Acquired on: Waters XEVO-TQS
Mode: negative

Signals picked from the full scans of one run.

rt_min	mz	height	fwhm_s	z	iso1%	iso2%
0.22	479.107	3.6e6	142	-	-	-
0.22	200.509	3.0e6	105	-	-	-
0.26	255.758	3.1e6	121	-	-	-
0.26	398.771	2.5e6	34	-	-	-
0.26	339.045	2.4e6	26	-	-	-
0.31	240.714	2.9e6	34	-	-	-
0.31	299.226	2.3e6	40	-	-	-
0.31	94.488	2.3e6	29	-	-	-
0.35	203.006	2.2e6	29	-	-	-
0.40	159.024	3.9e6	82	-	-	-
0.40	398.579	2.6e6	37	-	-	-
0.40	135.591	2.1e6	34	-	-	-
0.44	171.956	4.1e6	100	-	-	-
0.44	477.635	3.1e6	113	-	-	-
0.44	282.582	2.9e6	29	-	-	-
0.44	218.179	2.6e6	11	-	-	-
0.44	118.561	2.1e6	21	-	-	-
0.48	171.636	4.3e6	40	-	-	-
0.48	171.508	3.7e6	82	-	-	-
0.48	159.088	3.4e6	63	-	-	-
0.48	234.888	2.7e6	58	-	-	-
0.48	254.542	2.7e6	116	-	-	-
0.48	325.217	2.2e6	32	-	-	-
0.53	171.764	5.5e6	47	-	-	-
0.53	171.828	4.8e6	66	-	-	-
0.53	172.020	4.5e6	55	-	-	-
0.53	171.572	3.8e6	45	-	-	-
0.53	171.444	3.1e6	45	-	-	-
0.53	197.116	2.6e6	26	-	-	-
0.53	284.182	2.5e6	24	-	-	-
0.53	171.124	2.3e6	45	-	-	-
0.53	157.039	2.2e6	40	-	-	-
0.57	240.778	3.0e6	16	-	-	-
0.57	284.502	2.4e6	26	-	-	-
0.62	234.696	3.9e6	21	-	-	-
0.62	159.152	2.8e6	53	-	-	-
0.62	175.157	2.3e6	61	-	-	-
0.62	396.978	2.2e6	16	-	-	-
0.66	158.575	3.8e6	74	-	-	-
0.66	158.511	2.8e6	50	-	-	-
0.66	94.680	2.7e6	29	-	-	-
0.66	398.963	2.3e6	18	-	-	-
0.66	118.817	2.1e6	47	-	-	-
0.70	498.887	4.0e6	113	-	-	-
0.70	158.960	3.1e6	45	-	-	-
0.70	172.340	2.8e6	47	-	-	-
0.70	284.246	2.6e6	105	-	-	-
0.70	287.895	2.4e6	18	-	-	-
0.70	135.783	2.1e6	50	-	-	-
0.70	202.942	2.1e6	26	-	-	-
0.75	284.438	3.7e6	47	-	-	-
0.75	172.084	3.6e6	92	-	-	-
0.75	179.575	2.9e6	71	-	-	-
0.75	171.380	2.7e6	24	-	-	-
0.75	171.060	2.5e6	87	-	-	-
0.75	156.847	2.3e6	24	-	-	-
0.75	283.798	2.2e6	132	-	-	-
0.79	62.155	1.2e7	105	-	-	-
0.79	171.700	4.9e6	63	-	-	-
0.79	255.822	3.3e6	103	-	-	-
0.79	499.079	3.3e6	90	-	-	-
0.79	172.276	2.4e6	63	-	-	-
0.79	399.091	2.4e6	37	-	-	-
0.84	62.219	1.0e7	92	-	-	-
0.84	339.237	3.0e6	82	-	-	-
0.84	283.926	2.9e6	95	-	-	-
0.84	298.458	2.8e6	34	-	-	-
0.84	421.240	2.7e6	40	-	-	-
0.84	196.732	2.4e6	53	-	-	-
0.84	156.783	2.3e6	113	-	-	-
0.84	160.816	2.2e6	37	-	-	-
0.84	119.265	2.1e6	45	-	-	-
0.88	61.707	1.4e7	97	-	-	-
0.88	61.771	1.3e7	126	-	-	-
0.88	61.579	1.1e7	108	-	-	-
0.88	146.859	4.8e6	42	-	-	-
0.88	172.212	3.1e6	42	-	-	-
0.88	156.719	2.4e6	40	-	-	-
0.88	420.663	2.2e6	45	-	-	-
0.92	171.892	4.5e6	92	-	-	-
0.92	158.768	3.4e6	55	-	-	-
0.97	298.778	3.7e6	58	-	-	-
0.97	399.027	2.9e6	37	-	-	-
0.97	324.769	2.6e6	71	-	-	-
0.97	241.034	2.2e6	95	-	-	-
1.01	158.896	4.1e6	82	-	-	-
1.01	253.069	3.3e6	32	-	-	-
1.01	256.462	2.6e6	79	-	-	-
1.01	240.970	2.4e6	45	-	-	-
1.01	265.041	2.3e6	34	-	-	-
1.05	62.027	1.4e7	92	-	-	-
1.05	499.015	3.8e6	82	-	-	-
1.05	158.703	3.8e6	90	-	-	-
1.05	147.244	2.8e6	74	-	-	-
1.05	201.726	2.7e6	45	-	-	-
1.05	293.145	2.3e6	21	-	-	-
1.10	61.835	1.3e7	116	-	-	-
1.10	299.098	2.8e6	66	-	-	-
1.10	324.833	2.7e6	16	-	-	-
1.10	265.169	2.7e6	24	-	-	-
1.10	141.417	2.1e6	16	-	-	-
1.14	61.515	8.5e6	108	-	-	-
1.14	311.070	2.7e6	18	-	-	-
1.14	311.198	2.4e6	26	-	-	-
1.14	325.281	2.3e6	50	-	-	-
1.19	62.091	1.4e7	100	-	-	-
1.19	114.848	3.3e6	47	-	-	-
1.19	180.343	3.1e6	37	-	-	-
1.19	196.796	2.8e6	50	-	-	-
1.19	201.342	2.7e6	24	-	-	-
1.19	170.804	2.4e6	45	-	-	-
1.19	264.785	2.4e6	63	-	-	-
1.19	269.010	2.3e6	63	-	-	-
1.19	264.849	2.2e6	34	-	-	-
1.23	94.808	2.5e6	21	-	-	-
1.23	252.877	2.4e6	95	-	-	-
1.27	61.899	1.4e7	126	-	-	-
1.27	157.103	3.2e6	50	-	-	-
1.27	174.581	2.7e6	37	-	-	-
1.27	234.952	2.7e6	34	-	-	-
1.27	325.217	2.5e6	29	-	-	-
1.27	253.261	2.3e6	45	-	-	-
1.27	197.052	2.3e6	50	-	-	-
1.32	136.040	3.2e6	103	-	-	-
1.32	479.683	2.7e6	45	-	-	-
1.32	451.582	2.3e6	24	-	-	-
1.32	94.680	2.3e6	53	-	-	-
1.32	240.906	2.2e6	50	-	-	-
1.32	241.226	2.1e6	18	-	-	-
1.36	61.963	1.6e7	100	-	-	-
1.36	61.643	1.2e7	113	-	-	-
1.36	576.404	2.5e6	16	-	-	-
1.41	147.179	5.3e6	50	-	-	-
1.41	196.988	2.7e6	74	-	-	-
1.41	298.586	2.3e6	32	-	-	-
1.41	253.133	2.2e6	71	-	-	-
1.41	192.891	2.1e6	37	-	-	-
1.45	146.475	3.2e6	82	-	-	-
1.45	180.279	2.8e6	87	-	-	-
1.45	324.961	2.7e6	18	-	-	-
1.45	268.818	2.4e6	42	-	-	-
1.45	236.937	2.3e6	32	-	-	-
1.45	158.768	2.3e6	61	-	-	-
1.49	175.029	3.3e6	26	-	-	-
1.49	338.917	2.5e6	45	-	-	-
1.49	234.760	2.4e6	37	-	-	-
1.49	269.074	2.4e6	40	-	-	-
1.49	136.104	2.4e6	82	-	-	-
1.49	168.947	2.3e6	82	-	-	-
1.54	61.451	7.0e6	97	-	-	-
1.54	147.051	5.3e6	40	-	-	-
1.54	147.115	4.8e6	92	-	-	-
1.54	146.923	4.2e6	90	-	-	-
1.54	146.795	4.2e6	74	-	-	-
1.54	255.694	3.5e6	63	-	-	-
1.54	146.539	3.4e6	113	-	-	-
1.54	154.670	3.1e6	45	-	-	-
1.54	398.963	2.9e6	11	-	-	-
1.54	170.868	2.9e6	45	-	-	-
1.54	156.719	2.8e6	45	-	-	-
1.54	158.960	2.5e6	55	-	-	-
1.54	283.862	2.2e6	53	-	-	-
1.54	135.975	2.1e6	66	-	-	-
1.58	146.987	5.3e6	69	-	-	-
1.58	311.133	3.6e6	21	-	-	-
1.58	252.749	2.5e6	18	-	-	-
1.63	299.162	3.1e6	100	-	-	-
1.63	498.503	2.5e6	53	-	-	-
1.63	232.967	2.4e6	32	-	-	-
1.63	324.833	2.3e6	26	-	-	-
1.67	156.847	3.2e6	32	-	-	-
1.67	264.721	2.9e6	26	-	-	-
1.67	268.946	2.6e6	50	-	-	-
1.67	479.619	2.3e6	84	-	-	-
1.67	168.627	2.2e6	47	-	-	-
1.67	256.526	2.1e6	100	-	-	-
1.71	146.731	4.9e6	90	-	-	-
1.71	201.278	3.2e6	50	-	-	-
1.71	325.153	2.7e6	63	-	-	-
1.71	173.236	2.6e6	58	-	-	-
1.76	146.603	4.1e6	87	-	-	-
1.76	170.676	2.6e6	29	-	-	-
1.76	253.069	2.4e6	42	-	-	-
1.80	146.667	4.0e6	116	-	-	-
1.80	479.427	2.8e6	92	-	-	-
1.80	479.491	2.6e6	90	-	-	-
1.85	171.188	2.3e6	24	-	-	-
1.85	299.034	2.2e6	16	-	-	-
1.85	253.197	2.1e6	53	-	-	-
1.93	451.646	3.4e6	97	-	-	-
1.93	252.941	2.1e6	76	-	-	-
1.98	498.311	2.3e6	26	-	-	-
2.11	265.297	2.5e6	24	-	-	-
2.11	172.212	2.3e6	58	-	-	-
2.15	479.555	2.4e6	55	-	-	-
2.15	399.155	2.4e6	32	-	-	-
2.24	451.710	2.5e6	32	-	-	-
2.24	174.837	2.2e6	26	-	-	-
2.28	256.014	3.0e6	92	-	-	-
2.28	252.749	2.7e6	13	-	-	-
2.28	253.261	2.4e6	21	-	-	-
2.37	156.975	3.0e6	18	-	-	-
2.42	201.918	2.7e6	37	-	-	-
2.42	115.168	2.5e6	61	-	-	-
2.42	175.093	2.4e6	24	-	-	-
2.42	632.476	2.4e6	45	-	-	-
2.42	158.703	2.2e6	34	-	-	-
2.46	171.764	2.7e6	45	-	-	-
2.46	449.597	2.6e6	29	-	-	-
2.55	117.217	2.1e6	34	-	-	-
2.64	135.655	3.5e6	13	-	-	-
2.68	284.374	2.2e6	21	-	-	-
2.68	325.345	2.2e6	21	-	-	-
2.68	116.640	2.2e6	45	-	-	-
2.72	59.914	2.4e6	11	-	-	-
2.77	498.375	2.2e6	37	-	-	-
3.03	114.720	2.9e6	24	-	-	-
3.03	151.405	2.8e6	40	-	-	-
3.07	156.655	2.4e6	18	-	-	-
3.07	172.532	2.3e6	21	-	-	-
3.07	136.872	2.3e6	24	-	-	-
3.34	200.637	3.0e6	24	-	-	-
3.38	169.011	2.4e6	24	-	-	-
3.38	116.769	2.4e6	29	-	-	-
3.60	256.078	2.5e6	29	-	-	-
3.73	399.219	2.1e6	24	-	-	-
3.82	233.031	2.4e6	13	-	-	-
3.87	147.115	5.0e6	16	-	-	-
3.87	146.859	3.6e6	29	-	-	-
3.87	146.475	3.1e6	24	-	-	-
3.91	61.387	2.6e6	13	-	-	-
4.00	398.771	2.2e6	32	-	-	-
4.04	216.707	1.6e7	69	-	-	-
4.04	217.347	6.8e6	61	-	-	-
4.08	217.411	3.8e6	53	-	-	-
4.08	298.970	2.2e6	32	-	-	-
4.17	216.899	1.7e7	66	-	-	-
4.17	299.098	2.4e6	40	-	-	-
4.17	123.875	2.1e6	74	-	-	-
4.22	217.091	1.8e7	66	-	-	-
4.22	216.963	1.7e7	82	-	-	-
4.22	216.642	1.4e7	69	-	-	-
4.22	218.179	2.3e6	21	-	-	-
4.35	216.450	6.7e6	82	-	-	-
4.35	217.475	2.4e6	29	-	-	-
4.35	252.813	2.1e6	37	-	-	-
4.39	217.027	1.8e7	71	-	-	-
4.39	217.219	1.5e7	66	-	-	-
4.39	216.514	1.1e7	61	-	-	-
4.39	217.731	2.5e6	21	-	-	-
4.39	218.115	2.3e6	53	-	-	-
4.44	217.155	1.5e7	87	-	-	-
4.44	216.578	1.1e7	119	-	-	-
4.44	125.860	2.4e6	16	-	-	-
4.44	147.244	2.3e6	50	-	-	-
4.44	135.847	2.2e6	29	-	-	-
4.48	217.283	1.1e7	90	-	-	-
4.52	478.979	2.2e6	29	-	-	-
4.74	216.386	4.4e6	18	-	-	-
4.74	498.695	2.3e6	69	-	-	-
4.79	172.916	2.1e6	24	-	-	-
4.83	217.859	2.5e6	24	-	-	-
4.88	137.064	2.3e6	40	-	-	-
5.18	498.759	2.7e6	21	-	-	-
5.36	147.115	4.3e6	11	-	-	-
5.36	146.795	2.7e6	21	-	-	-
5.36	165.874	2.1e6	74	-	-	-
5.45	115.040	3.0e6	13	-	-	-
5.49	165.362	6.1e6	66	-	-	-
5.49	120.546	4.5e6	37	-	-	-
5.49	123.875	2.3e6	53	-	-	-
5.58	166.002	3.0e6	45	-	-	-
5.62	164.593	1.5e7	66	-	-	-
5.62	120.610	5.1e6	53	-	-	-
5.62	450.622	3.2e6	34	-	-	-
5.62	165.618	2.6e6	29	-	-	-
5.67	164.722	1.8e7	55	-	-	-
5.67	165.106	1.7e7	76	-	-	-
5.67	121.186	1.1e7	37	-	-	-
5.67	121.058	9.9e6	47	-	-	-
5.67	165.298	9.8e6	66	-	-	-
5.67	120.930	9.8e6	45	-	-	-
5.67	121.122	9.8e6	58	-	-	-
5.67	120.994	9.7e6	45	-	-	-
5.67	164.465	9.0e6	55	-	-	-
5.67	120.802	8.9e6	40	-	-	-
5.67	120.738	7.0e6	42	-	-	-
5.67	121.314	6.1e6	18	-	-	-
5.67	121.250	6.0e6	45	-	-	-
5.67	120.674	5.2e6	58	-	-	-
5.67	164.401	4.8e6	45	-	-	-
5.67	165.426	3.7e6	26	-	-	-
5.67	120.482	2.8e6	29	-	-	-
5.67	165.938	2.4e6	69	-	-	-
5.67	166.322	2.2e6	34	-	-	-
5.71	164.850	2.2e7	53	-	-	-
5.71	164.914	2.0e7	66	-	-	-
5.71	164.786	1.8e7	53	-	-	-
5.71	114.912	3.4e6	26	-	-	-
5.71	165.490	2.4e6	21	-	-	-
5.71	233.160	2.3e6	26	-	-	-
5.75	164.978	2.0e7	66	-	-	-
5.75	164.658	1.7e7	66	-	-	-
5.75	120.866	8.9e6	63	-	-	-
5.75	166.066	3.0e6	26	-	-	-
5.75	232.775	2.5e6	29	-	-	-
5.75	197.949	2.1e6	21	-	-	-
5.80	165.042	2.0e7	55	-	-	-
5.80	165.170	1.8e7	55	-	-	-
5.80	165.234	1.4e7	66	-	-	-
5.80	164.529	1.3e7	90	-	-	-
5.80	211.457	4.1e6	32	-	-	-
5.80	165.810	3.3e6	40	-	-	-
5.80	165.746	2.8e6	34	-	-	-
5.80	166.130	2.5e6	55	-	-	-
5.84	210.497	9.7e6	18	-	-	-
5.84	211.713	4.4e6	18	-	-	-
5.84	211.777	3.6e6	18	-	-	-
5.84	118.945	3.3e6	16	-	-	-
5.84	210.369	3.2e6	21	-	-	-
5.89	210.881	1.9e7	16	-	-	-
5.89	211.009	1.5e7	16	-	-	-
5.89	211.073	1.5e7	18	-	-	-
5.89	210.689	1.5e7	18	-	-	-
5.89	211.201	1.4e7	16	-	-	-
5.89	210.753	1.4e7	13	-	-	-
5.89	210.945	1.3e7	16	-	-	-
5.89	210.817	1.3e7	16	-	-	-
5.89	210.561	1.2e7	13	-	-	-
5.89	210.625	1.1e7	18	-	-	-
5.89	211.265	9.0e6	16	-	-	-
5.89	211.329	7.0e6	18	-	-	-
5.89	211.393	5.2e6	16	-	-	-
5.89	211.585	4.6e6	18	-	-	-
5.89	210.433	4.2e6	24	-	-	-
5.89	232.647	3.2e6	16	-	-	-
5.89	450.494	3.0e6	40	-	-	-
5.89	121.378	3.0e6	40	-	-	-
5.89	211.969	2.8e6	13	-	-	-
5.89	232.839	2.7e6	16	-	-	-
5.89	197.821	2.2e6	21	-	-	-
5.93	211.137	1.6e7	16	-	-	-
5.93	211.521	5.3e6	11	-	-	-
5.93	232.903	4.8e6	11	-	-	-
5.93	211.649	4.3e6	13	-	-	-
5.93	211.841	3.1e6	13	-	-	-
5.93	232.967	3.1e6	16	-	-	-
5.93	212.033	2.9e6	18	-	-	-
5.93	233.096	2.8e6	24	-	-	-
5.93	212.161	2.4e6	13	-	-	-
5.97	283.414	4.7e6	18	-	-	-
5.97	233.031	2.9e6	16	-	-	-
5.97	118.689	2.2e6	11	-	-	-
6.02	449.981	3.7e6	47	-	-	-
6.28	187.065	2.2e6	18	-	-	-
6.28	147.051	2.1e6	18	-	-	-
6.37	119.009	2.4e6	16	-	-	-
6.41	137.128	2.5e6	16	-	-	-
6.50	146.859	2.4e6	34	-	-	-
6.59	118.881	2.7e6	24	-	-	-
6.63	449.981	2.6e6	26	-	-	-
6.68	172.852	3.7e6	29	-	-	-
6.81	115.168	2.4e6	26	-	-	-
6.98	120.610	4.8e6	26	-	-	-
7.16	117.089	3.1e6	26	-	-	-
7.20	450.686	2.4e6	8	-	-	-
7.25	216.963	6.0e6	40	-	-	-
7.25	174.837	2.5e6	8	-	-	-
7.29	114.720	3.1e6	26	-	-	-
7.33	127.973	2.1e6	66	-	-	-
7.42	137.000	2.5e6	18	-	-	-
7.47	173.172	3.9e6	21	-	-	-
7.51	254.926	4.2e6	11	-	-	-
7.51	165.490	2.1e6	18	-	-	-
7.55	450.173	2.4e6	26	-	-	-
7.60	120.802	4.7e6	21	-	-	-
7.60	120.738	3.5e6	16	-	-	-
7.60	154.670	2.9e6	21	-	-	-
7.69	282.966	3.3e6	47	-	-	-
7.73	114.656	2.9e6	55	-	-	-
7.77	133.094	6.6e6	40	-	-	-
7.91	172.788	4.9e6	29	-	-	-
7.91	133.287	3.9e6	40	-	-	-
7.95	97.049	3.4e7	13	-	-	-
7.95	96.985	3.4e7	11	-	-	-
7.95	96.921	3.4e7	13	-	-	-
7.95	97.113	2.9e7	11	-	-	-
7.95	96.729	2.9e7	13	-	-	-
7.95	96.473	1.8e7	13	-	-	-
7.95	174.965	1.8e7	13	-	-	-
7.95	174.773	1.7e7	18	-	-	-
7.95	174.645	1.4e7	16	-	-	-
7.95	175.029	1.4e7	13	-	-	-
7.95	174.837	1.3e7	13	-	-	-
7.95	174.581	1.1e7	16	-	-	-
7.95	195.068	7.7e6	16	-	-	-
7.95	194.684	7.0e6	26	-	-	-
7.95	194.555	6.4e6	13	-	-	-
7.95	194.619	6.1e6	11	-	-	-
7.95	194.491	5.6e6	24	-	-	-
